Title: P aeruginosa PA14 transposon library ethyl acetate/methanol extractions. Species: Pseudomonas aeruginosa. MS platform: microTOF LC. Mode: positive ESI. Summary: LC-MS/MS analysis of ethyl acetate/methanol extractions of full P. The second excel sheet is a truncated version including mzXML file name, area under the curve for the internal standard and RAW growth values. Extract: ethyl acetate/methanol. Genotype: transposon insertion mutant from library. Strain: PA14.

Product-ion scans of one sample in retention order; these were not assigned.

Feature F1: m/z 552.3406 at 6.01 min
85.031 17
119.084 12
151.154 15
169.043 14
182.158 14
199.158 19
211.134 14
228.145 11
229.147 11
239.155 18
244.128 16
255.124 11
263.041 11
273.138 24
290.143 12
292.144 12
305.119 15
311.150 11
320.335 12
357.191 100
381.346 16
385.207 37
409.290 82
410.293 19
425.288 12
437.214 13
438.215 12
443.259 18

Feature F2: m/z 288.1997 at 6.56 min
119.070 8
131.089 6
133.048 7
147.067 16
159.065 16
161.051 8
174.089 7
175.058 9
176.067 9
186.058 18
187.060 6
188.069 23
227.202 9
249.173 8
256.160 9
272.203 8
273.210 8
274.222 8
280.154 8
286.177 30
288.201 100

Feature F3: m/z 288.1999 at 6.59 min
146.056 12
147.083 12
159.067 16
162.064 8
172.073 12
175.062 42
176.059 12
183.063 8
184.073 12
186.052 23
187.067 8
188.068 10
189.089 12
199.086 12
203.099 8
258.177 14
272.197 20
273.205 7
286.177 67
288.203 100

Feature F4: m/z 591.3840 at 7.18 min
81.069 8
111.118 5
164.091 8
177.161 5
188.134 6
195.095 6
225.094 8
311.249 6
334.370 6
367.130 15
391.319 8
461.274 5
479.254 36
480.247 8
499.433 8
518.326 6
535.333 4
589.489 8
591.387 100

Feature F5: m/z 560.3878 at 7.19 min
133.063 11
151.083 9
172.115 9
175.147 9
179.076 18
190.124 10
197.082 24
216.100 10
236.131 26
237.138 14
239.098 11
276.117 10
334.125 9
336.137 12
362.188 9
372.159 9
388.247 15
391.199 10
446.245 11
447.254 10
448.267 33
449.268 11
451.222 17
500.369 29
501.283 10
503.329 15
558.374 49
560.384 100

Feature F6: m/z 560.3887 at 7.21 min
162.125 5
163.113 6
181.110 6
197.078 23
205.212 7
208.141 8
225.074 6
236.125 14
237.147 6
252.130 11
254.141 24
255.135 7
277.144 5
279.078 10
317.190 5
360.189 5
386.229 11
388.244 11
389.254 6
429.307 6
446.250 22
448.266 20
449.276 7
500.370 14
501.381 12
502.300 5
558.374 37
560.390 100

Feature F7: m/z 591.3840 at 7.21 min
161.132 5
240.961 5
312.264 6
339.289 4
349.122 6
367.129 4
461.247 8
478.378 4
479.256 17
480.264 18
501.286 4
538.397 5
543.497 4
591.379 100

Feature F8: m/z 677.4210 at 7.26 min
155.026 9
186.050 6
196.067 7
205.094 6
212.108 7
223.052 5
225.065 7
244.068 5
260.148 6
279.089 5
284.192 8
286.177 100
287.190 17
288.193 84
289.203 13
297.133 7
315.097 6
331.091 8
351.161 8
357.279 6
436.322 6
503.357 7
505.283 6
539.388 6
616.437 5
617.386 18
619.384 6
674.458 8

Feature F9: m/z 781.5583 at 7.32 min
279.156 4
301.138 8
391.281 75
392.283 19
393.294 7
413.265 100
414.269 24

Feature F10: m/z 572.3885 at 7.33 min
97.023 6
124.102 6
142.078 10
150.129 6
159.116 7
173.087 7
174.128 8
202.126 8
220.128 10
222.120 8
247.155 11
248.128 43
249.129 6
266.136 37
267.142 16
275.079 8
288.111 8
394.908 6
400.242 19
460.273 19
461.271 10
462.261 13
501.330 7
512.383 15
513.369 8
540.278 9
569.449 10
572.395 100

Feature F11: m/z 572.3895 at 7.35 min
146.095 2
174.123 4
175.107 7
178.129 2
193.118 3
202.121 6
203.113 3
220.130 3
230.118 2
248.123 27
249.133 4
254.097 2
265.116 2
266.135 29
267.133 5
282.067 2
288.118 3
317.180 5
348.138 6
400.239 13
456.059 3
460.259 14
461.274 7
485.401 3
512.370 14
513.376 5
569.423 2
572.389 100

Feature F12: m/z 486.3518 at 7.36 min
94.063 6
195.068 5
244.120 6
262.105 5
263.096 6
278.099 5
287.273 3
362.199 4
373.778 3
374.234 55
375.225 9
483.395 4
486.350 100

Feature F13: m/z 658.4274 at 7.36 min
123.039 8
130.066 9
187.112 7
201.133 16
203.145 7
211.098 7
228.137 22
229.134 17
246.143 22
249.153 8
256.143 8
274.138 36
292.152 46
293.158 7
334.123 8
355.246 7
381.271 8
417.281 7
422.296 8
426.269 13
434.154 8
442.293 8
447.307 8
486.275 29
487.301 8
546.300 10
622.640 7
658.424 100

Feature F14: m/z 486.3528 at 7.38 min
138.132 3
191.056 4
209.083 4
262.097 6
265.728 5
279.909 4
374.226 65
375.234 10
389.969 6
439.402 4
468.460 3
486.354 100

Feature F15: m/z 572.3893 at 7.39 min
177.092 7
190.123 7
193.141 9
194.116 8
202.123 8
203.108 8
205.093 6
219.146 7
236.159 7
239.232 7
248.125 32
249.130 8
266.140 19
277.961 7
295.136 8
304.037 8
317.176 7
323.193 7
348.142 13
400.246 17
401.253 7
416.168 7
460.257 30
461.253 7
512.369 16
513.371 19
569.420 6
572.390 100

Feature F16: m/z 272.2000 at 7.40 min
158.056 8
159.067 42
160.073 7
168.083 6
172.072 30
173.077 6
175.062 7
180.082 7
184.073 30
185.083 22
186.065 5
198.089 15
214.127 10
230.122 5
270.181 21
272.200 100

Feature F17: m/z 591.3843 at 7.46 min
121.103 5
139.078 4
147.044 6
149.061 8
151.036 6
165.056 4
185.086 6
193.053 10
207.052 4
212.040 6
213.079 7
229.080 9
253.082 4
269.138 7
305.164 4
309.140 4
325.133 5
326.203 8
479.255 17
480.275 14
481.278 10
533.372 6
535.325 5
548.606 8
589.477 4
591.388 100

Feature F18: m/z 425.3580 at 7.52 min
163.154 5
169.101 4
189.150 4
191.180 6
229.186 4
314.205 3
339.260 4
391.273 4
407.301 20
408.321 3
423.321 100
425.362 14

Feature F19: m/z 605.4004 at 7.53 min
151.080 7
161.068 5
179.073 12
180.070 4
189.056 8
189.132 4
207.065 11
225.079 43
226.083 6
233.131 6
243.104 5
260.159 5
261.126 4
321.147 4
322.160 15
363.147 6
363.269 4
381.322 4
408.295 4
493.277 15
493.397 7
494.290 8
543.216 4
545.387 14
546.416 5
602.450 7
603.431 6
605.405 100

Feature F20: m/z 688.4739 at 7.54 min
104.065 11
133.108 17
145.096 9
159.076 10
169.068 10
187.076 36
189.095 15
205.084 36
223.093 19
233.078 31
245.135 11
251.089 100
261.188 10
269.101 32
305.164 10
308.153 26
325.165 30
405.223 11
419.969 9
514.312 11
516.326 31
519.283 14
576.330 13
628.451 28
629.522 12
631.419 48
686.453 14
688.474 88

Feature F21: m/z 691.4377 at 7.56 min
159.069 10
177.053 15
187.074 29
200.086 9
205.089 29
215.065 15
216.137 10
217.066 8
218.153 8
223.091 11
233.081 28
235.129 9
251.092 80
252.095 11
269.100 53
271.100 8
272.210 9
298.090 8
325.160 14
516.332 11
519.294 18
605.392 13
628.448 17
629.450 12
688.144 8
688.474 45
689.476 42
691.442 100

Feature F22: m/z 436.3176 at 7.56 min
265.116 2
352.237 4
380.255 13
381.271 8
383.253 3
406.285 3
420.289 6
421.291 4
433.384 3
436.316 100

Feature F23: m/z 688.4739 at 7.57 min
109.065 14
187.077 28
205.085 83
206.110 18
213.131 16
216.097 19
217.135 18
233.077 33
244.132 35
251.088 100
269.099 20
270.100 21
272.200 22
290.132 29
307.160 16
308.155 22
319.172 15
347.171 16
433.238 20
459.257 20
463.206 16
515.282 20
516.325 54
574.509 19
576.332 29
628.449 33
631.457 21
688.466 91

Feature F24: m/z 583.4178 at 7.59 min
107.084 6
133.065 6
151.077 32
159.115 4
161.057 15
162.072 4
163.927 5
164.082 6
179.067 29
189.057 5
196.075 4
197.076 4
203.135 6
207.066 34
225.074 100
226.076 12
236.117 8
244.087 5
246.103 6
253.081 4
263.127 5
264.126 19
265.136 6
266.123 7
281.141 10
471.292 4
495.153 5
581.388 6

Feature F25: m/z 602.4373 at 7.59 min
105.068 5
122.065 5
123.039 5
133.063 6
137.137 7
161.057 11
165.162 6
179.065 23
189.061 8
207.064 20
225.074 100
243.073 6
244.087 6
246.183 7
281.136 10
299.147 8
321.122 8
362.199 5
417.880 6
424.289 8
433.246 30
488.296 16
490.318 12
493.259 9
545.376 34
575.210 7
600.429 19
602.429 43

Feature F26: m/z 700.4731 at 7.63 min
163.104 6
165.047 6
191.065 5
201.126 10
211.116 6
216.100 9
225.082 6
228.132 11
229.118 6
230.142 6
256.133 11
257.134 6
274.144 18
275.150 7
286.164 7
302.134 13
320.147 45
368.315 6
394.237 6
400.233 6
416.196 19
445.258 6
528.326 14
529.334 8
532.291 5
640.461 8
641.458 7
700.470 100

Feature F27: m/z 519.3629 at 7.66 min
95.086 5
109.099 5
122.101 5
123.131 6
143.015 3
154.059 5
171.113 6
281.052 4
303.763 4
329.227 4
348.182 5
365.093 5
405.364 3
407.237 28
408.235 7
409.246 7
462.384 5
463.317 4
516.427 7
517.419 4
519.363 100

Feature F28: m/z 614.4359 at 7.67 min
147.106 7
204.137 7
239.066 9
240.962 5
267.072 6
316.117 9
320.336 12
356.076 6
371.208 7
372.204 9
388.399 5
390.192 12
428.239 8
502.318 22
503.316 11
614.438 100

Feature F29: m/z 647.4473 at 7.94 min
189.106 4
200.104 5
207.135 5
213.075 5
229.065 8
244.148 4
286.151 4
304.152 6
306.145 6
322.180 4
343.204 4
346.199 4
350.147 6
408.334 8
423.215 7
461.253 6
475.302 9
535.334 18
536.324 10
546.400 7
548.488 5
588.420 7
599.434 4
647.449 100

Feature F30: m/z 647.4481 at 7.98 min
136.073 5
139.075 3
151.021 5
163.145 4
183.063 4
185.095 4
189.141 3
190.133 3
195.067 3
213.082 3
217.133 4
229.070 4
230.084 3
234.232 3
242.955 3
286.136 4
296.277 3
304.163 3
335.222 6
367.140 3
425.223 3
467.304 4
479.263 4
535.323 25
536.325 7
537.337 6
591.367 5
647.451 100

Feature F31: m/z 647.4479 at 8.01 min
178.070 5
183.063 8
213.075 24
245.105 5
256.154 10
261.177 6
276.169 6
279.228 6
286.140 8
311.061 14
347.172 6
364.182 7
367.142 5
423.189 6
462.302 5
479.271 5
535.323 29
536.334 4
589.441 15
591.361 9
645.518 6
647.451 100

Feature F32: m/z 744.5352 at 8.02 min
177.093 8
187.073 10
205.083 19
233.081 46
251.090 100
252.097 8
262.140 10
269.103 59
270.101 6
305.175 8
317.184 7
321.158 9
403.223 11
445.195 7
503.258 7
514.358 7
515.352 7
517.427 8
518.283 6
573.383 9
575.345 8
630.398 23
631.404 8
636.369 10
684.514 17
687.483 10
742.506 16
744.541 54

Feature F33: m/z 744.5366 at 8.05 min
91.053 14
177.087 29
187.078 21
205.089 33
215.073 19
223.095 30
233.080 25
244.129 12
251.090 100
262.147 20
269.102 94
270.101 23
271.108 16
290.133 13
291.144 12
304.163 12
305.176 17
307.172 12
308.154 18
350.159 12
401.293 12
460.270 15
461.275 15
572.420 14
630.401 25
633.392 15
687.490 19
744.539 65

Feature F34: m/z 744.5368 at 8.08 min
91.059 14
117.089 12
162.105 11
171.080 11
187.067 24
207.107 23
233.079 25
244.122 19
251.098 60
262.135 11
269.102 56
288.128 11
305.164 24
308.151 45
309.191 12
348.147 12
458.255 13
460.256 15
497.442 13
516.326 13
572.392 17
573.402 14
630.392 11
682.482 12
684.514 15
685.510 12
742.538 22
744.537 100

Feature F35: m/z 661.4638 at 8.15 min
147.044 2
161.058 4
179.070 4
189.054 4
190.061 2
197.082 4
207.063 9
225.076 31
226.077 7
227.081 2
243.088 7
377.189 9
434.236 2
437.208 6
438.231 2
489.313 12
546.367 2
547.380 2
549.331 9
550.334 6
551.331 5
601.438 8
602.445 7
607.378 2
608.374 2
658.493 7
659.492 6
661.460 100

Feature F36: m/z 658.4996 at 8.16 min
107.051 8
133.070 5
161.056 11
162.055 6
172.106 8
179.072 21
180.073 5
189.052 11
197.082 8
207.066 56
215.126 6
225.074 100
226.078 8
243.090 22
244.087 5
291.163 8
377.188 18
434.252 7
437.224 5
469.398 5
489.323 13
527.331 7
546.370 10
549.346 10
551.322 6
601.438 29
656.482 13
658.498 37

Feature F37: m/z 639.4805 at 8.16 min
93.064 8
124.087 5
133.065 12
151.075 7
161.055 20
179.065 15
180.065 6
189.052 27
192.129 11
197.084 14
198.088 6
207.058 44
209.064 5
225.073 100
226.078 30
236.121 6
264.126 12
282.131 9
311.205 8
315.198 6
319.183 5
432.905 8

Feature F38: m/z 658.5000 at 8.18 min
133.059 9
151.071 7
179.074 42
180.074 7
189.053 32
197.086 8
207.066 31
225.075 100
243.077 18
359.198 7
377.196 8
378.204 7
386.166 7
432.249 8
434.264 20
435.244 7
437.221 9
459.305 7
465.266 10
488.313 7
489.311 32
490.337 8
545.372 7
546.382 29
549.345 26
601.448 15
656.473 9
658.500 42

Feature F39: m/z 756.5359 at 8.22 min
71.084 7
116.070 7
125.070 6
152.103 8
168.099 6
201.151 6
228.148 6
246.148 12
247.148 9
274.145 24
292.149 8
293.169 6
302.146 8
303.134 6
317.171 8
318.171 7
320.148 40
321.140 9
338.156 6
364.179 6
472.266 16
584.398 23
585.400 6
644.404 5
645.415 10
646.434 5
649.273 8
756.539 100

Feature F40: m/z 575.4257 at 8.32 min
145.102 23
235.246 14
240.970 18
334.158 15
335.173 17
351.175 56
463.296 100
464.309 56
573.529 18

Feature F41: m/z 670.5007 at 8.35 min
122.093 9
181.041 10
207.133 6
225.178 5
294.140 7
334.111 12
446.245 16
558.375 16
559.379 9
560.385 7
670.498 100

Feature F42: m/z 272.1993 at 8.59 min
158.056 6
159.074 33
160.071 7
172.072 13
173.086 7
175.054 7
176.957 5
184.075 34
185.078 13
186.068 8
195.113 7
198.089 7
243.153 5
270.185 23
270.321 7
272.200 100
